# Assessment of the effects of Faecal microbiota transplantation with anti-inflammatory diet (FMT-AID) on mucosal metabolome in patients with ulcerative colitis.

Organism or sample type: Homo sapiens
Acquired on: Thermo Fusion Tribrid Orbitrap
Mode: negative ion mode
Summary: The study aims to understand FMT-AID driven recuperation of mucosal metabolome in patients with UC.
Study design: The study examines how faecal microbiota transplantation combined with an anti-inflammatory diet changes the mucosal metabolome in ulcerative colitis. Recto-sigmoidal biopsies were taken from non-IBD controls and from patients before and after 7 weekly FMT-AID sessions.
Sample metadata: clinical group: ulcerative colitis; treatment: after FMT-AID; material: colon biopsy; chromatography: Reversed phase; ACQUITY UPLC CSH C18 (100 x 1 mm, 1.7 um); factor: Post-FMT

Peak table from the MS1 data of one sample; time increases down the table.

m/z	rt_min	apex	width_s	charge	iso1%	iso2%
147.066	0.14	5.3e3	14	-	-	-
138.860	0.17	5.9e3	11	-	-	-
79.957	0.17	5.5e3	19	-	-	-
184.098	0.17	4.5e3	9	-	-	-
150.934	0.20	8.6e3	21	-	-	-
91.013	0.23	4.0e4	11	-	-	-
91.002	0.23	3.3e4	11	-	-	-
157.931	0.23	7.7e3	21	-	-	-
154.895	0.23	7.0e3	18	-	-	-
85.029	0.23	6.6e3	14	-	-	-
168.030	0.23	5.6e3	19	-	-	-
129.936	0.26	9.3e4	21	-	-	-
328.904	0.26	2.3e4	25	-	-	-
174.926	0.26	1.5e4	23	-	-	-
218.854	0.26	1.3e4	16	-	-	-
89.026	0.26	1.3e4	30	-	-	-
130.936	0.26	1.0e4	18	-	-	-
152.925	0.26	7.5e3	16	-	-	-
343.906	0.26	7.2e3	14	-	-	-
340.860	0.26	6.7e3	12	-	-	-
182.900	0.26	6.4e3	16	-	-	-
99.926	0.29	4.8e4	23	-	-	-
163.897	0.29	3.2e4	16	-	-	-
116.931	0.29	1.4e4	21	-	-	-
390.875	0.29	1.3e4	19	-	-	-
241.892	0.29	1.1e4	21	-	-	-
165.894	0.29	1.0e4	14	-	-	-
136.894	0.29	8.3e3	12	-	-	-
171.932	0.29	8.3e3	16	-	-	-
297.901	0.29	8.3e3	18	-	-	-
336.891	0.29	8.2e3	19	-	-	-
121.904	0.29	7.2e3	11	-	-	-
385.874	0.29	7.0e3	19	-	-	-
193.932	0.29	6.8e3	14	-	-	-
218.963	0.29	5.5e3	21	-	-	-
181.932	0.29	5.3e3	18	-	-	-
375.878	0.32	2.4e4	18	-	-	-
119.907	0.32	2.1e4	16	-	-	-
311.852	0.32	1.6e4	18	-	-	-
257.857	0.32	1.2e4	18	-	-	-
200.881	0.32	1.1e4	23	-	-	-
443.865	0.32	8.6e3	16	-	-	-
357.873	0.32	7.5e3	19	-	-	-
392.870	0.32	7.3e3	16	-	-	-
172.958	0.32	7.1e3	18	-	-	-
490.818	0.32	7.0e3	18	-	-	-
209.919	0.32	6.9e3	16	-	-	-
239.887	0.32	6.2e3	9	-	-	-
309.857	0.35	3.6e4	19	-	-	-
329.839	0.35	1.8e4	18	-	-	-
359.871	0.35	1.6e4	23	-	-	-
116.926	0.35	1.5e4	12	-	-	-
194.906	0.35	1.0e4	18	-	-	-
350.858	0.35	9.4e3	9	-	-	-
330.899	0.35	9.0e3	21	-	-	-
492.806	0.35	7.7e3	19	-	-	-
201.906	0.35	6.9e3	7	-	-	-
259.856	0.35	6.3e3	9	-	-	-
183.913	0.35	6.1e3	16	-	-	-
286.912	0.35	5.3e3	12	-	-	-
150.916	0.35	5.3e3	18	-	-	-
301.918	0.35	4.9e3	14	-	-	-
261.851	0.38	6.1e4	19	-	-	-
184.916	0.38	4.6e4	21	-	-	-
236.930	0.38	4.1e4	25	-	-	-
307.891	0.38	3.8e4	21	-	-	-
291.865	0.38	3.4e4	19	-	-	-
420.841	0.38	2.2e4	18	-	-	-
237.930	0.38	2.0e4	21	-	-	-
154.975	0.38	1.8e4	12	-	-	-
213.888	0.38	1.4e4	14	-	-	-
416.847	0.38	9.3e3	12	-	-	-
241.900	0.38	9.3e3	18	-	-	-
458.862	0.38	7.6e3	14	-	-	-
236.878	0.38	6.5e3	12	-	-	-
219.845	0.38	6.3e3	19	-	-	-
220.849	0.38	6.2e3	11	-	-	-
256.846	0.38	6.0e3	12	-	-	-
186.888	0.38	5.2e3	11	-	-	-
114.934	0.41	9.6e4	21	-	-	-
352.854	0.41	6.4e4	19	-	-	-
118.927	0.41	5.6e4	23	-	-	-
353.896	0.41	5.1e4	19	-	-	-
371.901	0.41	3.8e4	27	-	-	-
275.919	0.41	3.2e4	19	-	-	-
356.831	0.41	2.9e4	18	-	-	-
163.941	0.41	2.7e4	23	-	-	-
309.870	0.41	2.3e4	19	-	-	-
424.818	0.41	2.3e4	16	-	-	-
198.885	0.41	2.2e4	21	-	-	-
311.834	0.41	2.1e4	18	-	-	-
130.944	0.41	1.7e4	19	-	-	-
116.943	0.41	1.3e4	18	-	-	-
136.892	0.41	1.3e4	14	-	-	-
377.844	0.41	1.2e4	18	-	-	-
403.879	0.41	1.1e4	18	-	-	-
387.834	0.41	9.2e3	16	-	-	-
324.859	0.41	9.1e3	14	-	-	-
116.932	0.41	9.0e3	11	-	-	-
117.936	0.41	8.4e3	16	-	-	-
